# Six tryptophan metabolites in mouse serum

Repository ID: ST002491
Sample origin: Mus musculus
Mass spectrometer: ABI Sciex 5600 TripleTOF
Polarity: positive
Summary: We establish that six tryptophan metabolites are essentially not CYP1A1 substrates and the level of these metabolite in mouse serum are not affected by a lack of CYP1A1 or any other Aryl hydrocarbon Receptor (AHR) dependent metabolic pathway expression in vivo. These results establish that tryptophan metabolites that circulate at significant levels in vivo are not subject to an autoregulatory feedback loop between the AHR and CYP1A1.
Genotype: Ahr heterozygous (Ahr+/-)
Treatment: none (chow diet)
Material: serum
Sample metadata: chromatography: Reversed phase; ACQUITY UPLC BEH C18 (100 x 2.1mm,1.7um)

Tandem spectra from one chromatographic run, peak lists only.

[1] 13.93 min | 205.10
67.0545 214
123.0802 999

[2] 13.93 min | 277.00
277.1012 999
277.1277 333
277.1712 666

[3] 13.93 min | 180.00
73.0278 821
108.0791 999

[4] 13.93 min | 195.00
51.0228 57
55.0552 79
65.0370 86
77.0377 473
95.0475 634
121.0271 539
121.0627 44
122.9737 44
149.0581 228
167.0694 999

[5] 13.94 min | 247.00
165.0889 999

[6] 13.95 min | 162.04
70.0630 229
73.0299 999
98.9600 155
116.0588 84
116.0723 345
130.0671 134
146.0940 189

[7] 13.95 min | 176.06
73.0258 999

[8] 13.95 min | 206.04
73.0267 307
122.9722 133
124.0822 999

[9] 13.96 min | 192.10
192.0857 666
192.1005 999

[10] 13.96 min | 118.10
58.0647 999
59.0730 232
59.9294 210
61.9267 87
71.9269 128
76.9322 66

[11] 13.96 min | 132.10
61.9294 119
62.9286 999
63.9252 170
90.9038 289
102.9523 185
103.9575 108

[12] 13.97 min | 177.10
65.0372 340
91.0531 603
94.8999 123
100.9434 85
117.0684 274
121.0296 278
121.0567 371
131.0841 966
149.0231 999
159.0848 426
159.1187 426

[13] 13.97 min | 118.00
58.0646 999
59.0718 300
59.9301 287
61.9287 115
72.9344 296
76.9313 189

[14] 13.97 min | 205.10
55.0533 61
77.0378 91
79.0567 49
91.0573 53
95.0824 54
121.1088 46
123.0786 999
127.0518 47
133.1006 64
149.0239 67
160.0896 52

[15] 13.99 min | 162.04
70.0682 48
73.0290 999
74.0866 74
98.9638 86
99.9675 86
116.0704 813
146.0970 191
147.0839 175

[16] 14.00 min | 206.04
57.9334 343
73.0273 96
94.0723 218
117.0710 487
123.0796 999
124.0812 752
160.0971 142

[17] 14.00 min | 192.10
98.9603 999

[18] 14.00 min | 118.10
57.9334 48
58.0651 999
59.0739 183
59.9303 136
61.9272 49
72.9353 40
72.9399 73
76.9320 238

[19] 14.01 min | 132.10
61.9282 113
62.9290 999
63.9280 73
90.9040 199
103.9560 317

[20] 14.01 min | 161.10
65.0371 89
77.0405 49
79.0551 74
91.0521 185
102.0426 112
105.0730 114
119.0923 91
121.0298 30
133.0633 342
133.0985 96
143.0845 50
146.0775 251
146.0892 34
161.1017 999

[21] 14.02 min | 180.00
73.0261 726
138.0968 999

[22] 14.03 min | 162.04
57.9356 180
58.9424 44
61.9269 91
70.0673 145
73.0283 999
116.0690 406
146.0996 70

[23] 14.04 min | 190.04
148.8982 999

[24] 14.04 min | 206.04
73.0292 125
123.0799 324
124.0840 999
132.0916 335

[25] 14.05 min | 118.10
57.9351 80
58.0648 999
59.0719 326
59.9293 47
61.9279 124
72.9360 89
76.9347 123
89.9438 50

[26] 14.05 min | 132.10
61.9279 71
62.9291 999
90.9003 173
103.9565 291

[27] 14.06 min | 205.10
93.0668 52
117.0566 58
123.0787 999
135.1198 42
142.0848 64
145.0947 43
145.1034 65
159.1155 91
187.1469 148

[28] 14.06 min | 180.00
67.0530 319
73.0278 999

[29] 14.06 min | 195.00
65.0361 109
77.0371 414
91.0576 57
93.0300 152
95.0498 999
109.1009 47
121.0281 606
121.0421 91
123.0814 125
149.0607 315
163.0782 105
167.0711 995

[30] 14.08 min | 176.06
176.1127 222
176.1426 999

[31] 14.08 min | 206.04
124.0839 999

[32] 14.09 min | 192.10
105.0715 928
148.9858 221
190.0800 999

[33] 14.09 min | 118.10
58.0643 999
59.0752 155
59.9305 171
61.9317 43
76.9329 113

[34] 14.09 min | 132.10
62.9278 999
90.8999 97
103.9597 417

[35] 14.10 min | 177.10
77.0379 82
91.0527 310
94.8988 136
117.0655 151
121.0318 179
125.0031 156
149.0245 999

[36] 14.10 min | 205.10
67.0547 83
91.0594 64
117.0724 121
121.0926 222
123.0796 999
129.0735 102
143.0832 107
145.1002 216
149.0194 110

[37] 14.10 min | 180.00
77.0374 999
108.0791 394

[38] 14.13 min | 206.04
124.0819 999

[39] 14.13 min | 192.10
105.0669 999

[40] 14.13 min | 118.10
58.0645 999
59.0711 295
59.9303 114
61.9284 95
76.9312 222

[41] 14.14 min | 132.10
61.9265 64
62.9283 999
63.9252 97
103.9528 621

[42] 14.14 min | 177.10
65.0377 252
91.0550 477
94.8998 487
107.0833 129
135.9258 910
149.0212 999

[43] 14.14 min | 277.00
57.0690 90
124.9983 47
179.1067 239
235.1683 999
240.0994 183
256.0241 54
269.0101 64

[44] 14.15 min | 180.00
73.0300 960
79.0516 999

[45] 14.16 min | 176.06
130.0612 933
149.1073 999

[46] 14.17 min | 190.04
190.1560 999

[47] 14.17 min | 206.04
123.0812 884
124.0868 999
160.1011 882

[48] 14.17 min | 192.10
98.9714 999

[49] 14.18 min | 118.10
58.0659 999
59.0729 283
59.9299 210
71.9331 47
72.9350 60
76.9314 213

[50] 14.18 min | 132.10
61.9253 137
62.9283 999
63.9249 152
90.9013 91
90.9390 60
103.9575 356

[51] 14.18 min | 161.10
77.0381 589
91.0529 316
105.0679 387
115.0583 324
117.0688 295
121.0619 828
127.0564 198
128.0610 338
131.0498 790
132.0562 201
133.0623 234
133.1008 388
145.0648 515
146.0718 999

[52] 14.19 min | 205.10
117.0672 92
123.0789 999
129.0711 48
141.0698 75
143.0807 51
145.0983 234
149.0186 52
187.1132 58

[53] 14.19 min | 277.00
57.0689 69
131.0855 47
159.1160 44
179.1066 215
219.1361 54
235.1690 999

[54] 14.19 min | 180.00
57.9323 923
77.0349 213
79.0512 216
95.0840 946
106.0592 999
128.9677 551

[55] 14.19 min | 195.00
51.0230 92
77.0378 426
93.0358 69
95.0481 462
97.0659 42
121.0272 639
121.0694 110
123.0864 71
135.1204 133
139.0344 84
149.0562 390
149.0703 52
163.0746 219
167.0688 999

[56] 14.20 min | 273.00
51.9381 431
95.0871 778
157.1022 999
199.1485 844
255.2628 318

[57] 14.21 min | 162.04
58.9422 66
70.0685 107
73.0292 999
116.0568 184
116.0712 421
147.0773 294

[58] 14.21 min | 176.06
176.1245 975
176.1391 999
176.1508 975

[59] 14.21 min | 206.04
123.0763 656
123.0834 656
124.0806 999
160.1199 499
188.1163 540

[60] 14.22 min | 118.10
56.0490 50
58.0650 999
59.0746 274
59.9296 52
61.9279 153
76.9325 152

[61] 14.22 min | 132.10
61.9267 65
62.9290 999
71.9300 46
86.0940 51
92.0548 105
103.9586 425

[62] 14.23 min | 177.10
65.0402 317
77.0398 115
79.0568 175
91.0544 441
95.0839 64
121.0327 648
121.1041 360
131.0873 75
144.0529 314
149.0213 999

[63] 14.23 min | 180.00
80.0565 667
91.0546 237
92.0643 954
100.9548 999
108.0775 259
115.0604 267

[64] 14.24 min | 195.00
65.0376 156
77.0370 680
91.0585 91
93.0420 81
95.0494 869
121.0278 633
121.0653 116
123.0779 187
149.0600 206
152.0855 104
163.0746 662
167.0686 999
177.0922 140
177.1620 112

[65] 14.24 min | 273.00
133.1010 999
240.0990 447

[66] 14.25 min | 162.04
58.9413 82
70.0632 246
73.0286 999
98.9603 106
116.0668 345
116.0782 173
134.0668 557
144.0724 256
144.0881 256

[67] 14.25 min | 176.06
92.0571 379
92.0673 189
92.9082 761
115.0494 635
119.0869 646
132.0867 454
160.1095 999

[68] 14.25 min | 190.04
190.1595 999

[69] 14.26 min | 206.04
124.0807 999
146.1089 108
191.1433 124

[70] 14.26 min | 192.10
57.9367 190
79.0570 999

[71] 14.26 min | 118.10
58.0643 999
59.0719 241
59.9299 86
61.9264 138
72.9370 81
76.9338 91

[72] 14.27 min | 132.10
55.9328 64
61.9247 45
62.9287 999
63.9273 68
103.9591 145

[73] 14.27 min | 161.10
51.0216 396
91.0531 793
105.0673 757
114.9563 792
117.0696 999
119.0873 604
133.0612 863
133.0738 320
143.0859 663
146.0825 446

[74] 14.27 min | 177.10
53.0380 59
59.0490 140
65.0398 65
91.0535 216
93.0607 78
94.8977 236
95.0903 118
107.0845 42
121.0346 133
121.1003 133
135.9256 283
148.9869 99
149.0243 999

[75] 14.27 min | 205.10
67.0535 217
79.0526 52
121.0307 86
123.0793 779
131.0822 90
145.1025 145
145.1079 71
149.0237 999
159.1208 223
190.1211 54

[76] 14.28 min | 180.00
79.0526 725
149.9887 999

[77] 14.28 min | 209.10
57.0766 265
67.0530 191
81.0671 631
91.0529 335
121.0986 515
135.1165 272
137.0571 410
149.1021 999
152.0634 433

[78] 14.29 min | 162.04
70.0642 120
73.0265 999
116.0701 907

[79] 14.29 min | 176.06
130.0605 227
158.0537 999
160.1083 503

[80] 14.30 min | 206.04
124.0812 202
150.0233 999

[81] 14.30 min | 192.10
91.0544 999

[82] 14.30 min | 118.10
58.0647 999
59.0728 422
59.9295 137
61.9342 46
76.9320 207
118.0979 128

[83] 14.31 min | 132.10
61.9286 145
62.9286 999
103.9557 75

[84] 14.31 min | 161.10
133.0605 999

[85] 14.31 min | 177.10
177.0878 999

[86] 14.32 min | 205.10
95.0822 130
121.0271 293
123.0754 999
149.0250 814

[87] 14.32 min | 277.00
57.0690 248
81.0691 143
181.9223 188
184.0717 290
196.9498 140
208.9259 137
209.9332 358
223.9964 414
239.9928 390
240.0993 515
254.9584 151
256.0210 999
258.0077 272
269.0107 414

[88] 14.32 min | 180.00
180.1136 999

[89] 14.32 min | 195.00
65.0416 217
77.0398 177
95.0485 328
121.0252 222
149.0630 246
163.0734 258
167.0702 999

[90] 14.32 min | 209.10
209.1556 999

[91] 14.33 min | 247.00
229.1616 999
